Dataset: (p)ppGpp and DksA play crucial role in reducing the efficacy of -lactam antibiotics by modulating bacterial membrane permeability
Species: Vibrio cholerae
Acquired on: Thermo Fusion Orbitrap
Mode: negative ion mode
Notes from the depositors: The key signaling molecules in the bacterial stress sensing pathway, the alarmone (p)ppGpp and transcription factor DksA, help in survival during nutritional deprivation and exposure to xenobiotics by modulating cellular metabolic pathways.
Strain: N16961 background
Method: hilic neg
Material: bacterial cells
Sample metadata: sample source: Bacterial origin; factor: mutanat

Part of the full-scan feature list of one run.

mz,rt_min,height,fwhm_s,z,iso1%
160.9681,20.25,5.1e3,80,-,-
360.3122,20.28,4.8e4,9,1,20
272.8381,20.28,1.9e4,105,-,-
220.8873,20.28,1.6e4,78,-,-
318.8644,20.28,1.1e4,71,-,-
117.9547,20.28,9.0e3,126,-,-
410.7686,20.28,8.5e3,85,-,-
78.9187,20.28,7.0e3,110,-,-
514.8186,20.28,5.8e3,76,-,-
274.8541,20.28,5.2e3,28,-,-
326.8252,20.31,2.6e4,83,-,-
296.8825,20.31,2.1e4,76,-,-
334.8384,20.31,1.8e4,89,-,-
328.8228,20.31,1.3e4,85,-,-
262.8456,20.31,1.2e4,174,-,-
346.2964,20.31,1.2e4,7,-,-
580.6806,20.31,6.3e3,78,-,-
394.7946,20.31,5.2e3,74,-,-
606.7050,20.31,4.9e3,9,-,-
410.8262,20.34,6.8e3,48,-,-
336.8177,20.34,6.1e3,73,-,-
490.7741,20.37,8.5e3,67,-,-
384.7266,20.37,7.4e3,113,-,-
508.7273,20.37,6.3e3,51,-,-
214.8713,20.37,5.7e3,83,-,-
298.8806,20.37,5.1e3,62,-,-
310.7939,20.40,1.8e4,85,-,-
408.7710,20.40,1.4e4,76,-,-
256.8821,20.40,1.0e4,89,-,-
484.7010,20.40,9.8e3,60,2,51
362.8201,20.40,9.3e3,126,-,-
119.0249,20.40,5.1e3,46,-,-
98.9667,20.43,5.3e4,110,-,-
238.8594,20.43,1.1e4,48,-,-
392.7971,20.43,8.6e3,85,-,-
544.7224,20.43,6.4e3,73,-,-
434.7948,20.43,5.7e3,51,-,-
362.7367,20.43,5.1e3,16,-,-
114.9801,20.46,5.3e4,96,-,-
232.8374,20.46,1.7e4,101,-,-
